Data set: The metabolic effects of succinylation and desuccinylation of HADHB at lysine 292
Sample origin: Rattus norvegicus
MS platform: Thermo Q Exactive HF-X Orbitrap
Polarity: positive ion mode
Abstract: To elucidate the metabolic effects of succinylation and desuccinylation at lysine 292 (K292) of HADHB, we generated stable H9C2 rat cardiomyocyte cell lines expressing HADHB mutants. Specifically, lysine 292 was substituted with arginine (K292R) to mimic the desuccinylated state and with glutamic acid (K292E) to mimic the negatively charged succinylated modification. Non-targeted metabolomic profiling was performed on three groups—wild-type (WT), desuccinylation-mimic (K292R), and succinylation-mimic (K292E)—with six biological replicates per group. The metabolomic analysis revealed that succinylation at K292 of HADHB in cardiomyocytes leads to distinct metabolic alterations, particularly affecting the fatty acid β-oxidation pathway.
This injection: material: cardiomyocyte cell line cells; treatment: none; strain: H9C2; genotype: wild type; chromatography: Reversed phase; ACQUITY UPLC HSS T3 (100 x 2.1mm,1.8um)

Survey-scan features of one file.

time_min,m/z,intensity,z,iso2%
6.66,798.6062,1.8e6,-,-
6.66,86.9505,1.8e6,-,-
6.66,130.0865,1.7e6,-,-
6.66,81.5049,1.6e6,-,-
6.66,123.0803,1.4e6,-,-
6.66,83.0650,1.4e6,-,-
6.66,190.1500,1.3e6,-,-
6.66,87.5099,1.3e6,-,-
6.68,747.5752,9.6e6,-,-
6.68,780.5455,8.7e6,-,-
6.68,794.6113,8.1e6,1,51
6.68,387.2909,6.8e6,1,-
6.68,834.5935,6.5e6,1,-
6.68,656.5272,6.3e6,1,-
6.68,836.6152,6.1e6,1,-
6.68,84.5074,4.6e6,-,-
6.68,742.5762,3.9e6,-,-
6.68,437.3458,2.5e6,-,-
6.68,173.1329,1.9e6,-,-
6.68,76.0399,1.8e6,-,-
6.68,478.3287,1.6e6,-,-
6.68,81.6173,1.4e6,-,-
6.68,677.5513,1.4e6,-,-
6.68,120.0891,1.4e6,-,-
6.68,757.6263,1.3e6,-,-
6.68,86.9531,1.3e6,-,-
6.68,81.6197,1.1e6,-,-
6.68,82.9506,1.0e6,-,-
6.68,87.5126,9.9e5,-,-
6.69,772.5806,1.0e7,-,-
6.69,744.5890,9.7e6,-,-
6.69,466.3290,9.6e6,1,-
6.69,199.1479,6.6e6,-,-
6.69,228.2688,5.8e6,-,-
6.69,189.1641,5.6e6,-,-
6.69,133.1015,5.5e6,-,-
6.69,109.1015,5.2e6,-,-
6.69,769.5977,4.5e6,-,-
6.69,241.2271,4.3e6,-,-
6.69,338.3418,4.0e6,-,-
6.69,147.1168,3.9e6,-,-
6.69,705.5293,3.8e6,-,-
6.69,175.1120,3.5e6,-,-
6.69,385.3424,3.3e6,-,-
6.69,733.6207,3.1e6,-,-
6.69,161.0960,3.0e6,-,-
6.69,127.1117,2.8e6,-,-
6.69,149.0962,2.5e6,-,-
6.69,692.5150,2.4e6,-,-
6.69,87.3984,2.3e6,-,-
6.69,81.3960,2.1e6,-,-
6.69,159.1169,2.0e6,-,-
6.69,254.1657,1.8e6,-,-
6.69,87.4011,1.7e6,-,-
6.69,175.8897,1.4e6,-,-
6.69,78.5028,1.3e6,-,-
6.70,270.3151,7.5e6,-,-
6.70,306.2634,6.6e6,-,-
6.70,289.2374,6.2e6,-,-
6.70,675.5413,6.1e6,-,-
6.70,775.6058,5.5e6,-,-
6.70,482.3690,5.4e6,-,-
6.70,399.2703,5.1e6,-,-
6.70,424.2813,4.1e6,-,-
6.70,313.2741,4.1e6,-,-
6.70,280.2638,3.3e6,-,-
6.70,412.3446,2.8e6,-,-
6.70,175.1483,2.5e6,-,-
6.70,311.2194,2.0e6,-,-
6.71,355.2462,5.8e6,-,-
6.71,466.2925,2.0e6,-,-
6.71,833.5844,2.0e6,-,-
6.71,269.2111,1.4e6,-,-
6.73,327.2142,6.4e6,-,-
6.73,377.2898,5.5e6,-,-
6.73,613.5087,4.3e6,-,-
6.74,459.2920,9.5e6,-,-
6.74,602.4454,6.2e6,-,-
6.74,431.2400,4.2e6,-,-
6.74,151.0964,3.8e6,-,-
6.74,437.3121,2.7e6,-,-
6.75,558.4178,1.1e7,1,-
6.75,299.2182,6.9e6,-,-
6.75,209.1386,5.8e6,-,-
6.75,359.2184,5.4e6,-,-
6.75,453.3427,5.1e6,-,-
6.75,519.3515,3.7e6,-,-
6.75,255.2319,3.1e6,-,-
6.75,356.3523,2.7e6,-,-
6.76,475.3222,1.1e7,-,-
6.76,447.2696,8.1e6,-,-
6.76,491.2995,5.1e6,-,-
6.76,522.5041,4.5e6,-,-
6.76,239.1489,2.8e6,-,-
6.76,95.5772,2.5e6,-,-
6.78,548.5086,5.0e6,-,-
6.78,425.3438,4.2e6,-,-
6.79,805.7170,1.0e7,1,-
6.79,101.0885,7.7e6,-,-
6.79,404.3016,6.9e6,-,-
6.79,101.0928,5.5e6,-,-
6.79,286.3109,2.2e6,-,-
6.80,163.0750,9.5e6,-,-
6.80,343.1510,5.8e6,-,-
6.80,205.1227,4.8e6,-,-
6.80,405.5014,2.2e6,-,-
6.81,898.6959,8.1e6,1,-
6.81,135.0807,5.6e6,-,-
6.81,342.3369,2.2e6,-,-
6.83,518.3241,1.1e7,-,-
6.83,612.5064,1.0e7,-,-
6.83,219.1744,6.2e6,-,-
6.83,124.0818,3.3e6,-,-
6.84,149.0961,4.8e6,-,-
6.84,403.2619,4.0e6,-,-
6.84,775.6030,3.1e6,-,-
6.84,118.0652,2.3e6,-,-
6.84,813.6922,2.1e6,-,-
6.84,84.2839,1.6e6,-,-
6.85,719.5167,1.0e7,-,-
6.85,271.2272,4.2e6,-,-
6.85,219.1379,3.7e6,-,-
6.85,617.4592,3.2e6,-,-
6.85,832.5778,2.8e6,-,-
6.85,279.2312,2.3e6,-,-
6.85,252.0515,2.1e6,-,-
6.85,722.5072,1.9e6,-,-
6.85,119.0858,1.4e6,-,-
6.85,361.2742,1.2e6,-,-
6.86,302.2155,5.9e6,-,-
6.86,558.4324,2.8e6,-,-
6.86,401.2369,1.9e6,-,-
6.86,84.6193,1.8e6,-,-
6.86,136.0217,1.2e6,-,-
6.86,87.4010,1.2e6,-,-
6.88,309.2056,9.9e6,-,-
6.88,433.1774,6.7e6,-,-
6.88,305.2328,3.9e6,-,-
6.88,346.2219,3.5e6,-,-
6.88,796.5871,3.0e6,-,-
6.88,435.1742,2.4e6,-,-
6.88,804.5507,1.9e6,-,-
6.88,422.3488,1.6e6,-,-
6.88,163.0392,1.5e6,-,-
6.88,405.4752,1.4e6,-,-
6.88,190.1417,1.2e6,-,-
6.88,84.6218,1.2e6,-,-
6.88,79.3978,1.1e6,-,-
6.89,249.1849,1.1e7,1,-
6.89,371.2387,8.4e6,-,-
6.89,763.6039,6.6e6,-,-
6.89,774.6050,6.5e6,-,-
6.89,322.2584,5.5e6,-,-
6.89,204.1380,4.7e6,-,-
6.89,201.1637,3.9e6,-,-
6.89,754.5335,3.7e6,-,-
6.89,161.0960,3.3e6,-,-
6.89,690.5438,3.2e6,-,-
6.89,352.2112,3.2e6,-,-
6.89,811.6777,2.7e6,-,-
6.89,795.6106,2.3e6,-,-
6.89,327.2145,1.9e6,-,-
6.89,297.2419,1.9e6,-,-
6.89,450.2047,1.8e6,-,-
6.90,768.5902,5.4e6,-,-
6.90,146.1173,3.8e6,-,-
6.90,735.5015,2.8e6,-,-
6.90,332.3316,1.9e6,-,-
6.90,295.2277,1.7e6,-,-
6.91,221.1169,5.5e6,-,-
6.91,81.3958,1.4e6,-,-
6.91,130.5859,1.4e6,-,-
6.93,530.3223,8.3e6,-,-
6.93,393.2854,8.0e6,1,-
6.93,774.5996,6.9e6,-,-
6.93,312.3268,2.8e6,-,-
6.93,416.2712,2.5e6,-,-
6.93,837.6165,1.8e6,-,-
6.93,127.1232,1.8e6,-,-
6.93,79.3955,1.5e6,-,-
6.94,242.2841,7.3e6,-,-
6.94,751.5409,6.7e6,-,-
6.94,163.0751,4.8e6,-,-
6.94,510.3541,4.4e6,-,-
6.95,482.3574,1.1e7,-,-
6.96,549.3375,1.1e7,-,-
6.96,133.0859,9.7e6,-,-
6.96,229.2160,5.5e6,-,-
6.98,83.8178,9.3e6,-,-
6.98,89.0602,7.3e6,-,-
6.98,121.0978,5.0e6,-,-
6.98,99.3316,4.7e6,-,-
6.98,89.3134,2.9e6,-,-
6.99,83.8211,7.8e6,-,-
6.99,359.2661,7.7e6,-,-
6.99,94.8240,7.4e6,-,-
6.99,664.6099,6.1e6,-,-
6.99,177.1119,6.1e6,-,-
6.99,100.3232,5.5e6,-,-
6.99,130.0862,4.9e6,-,-
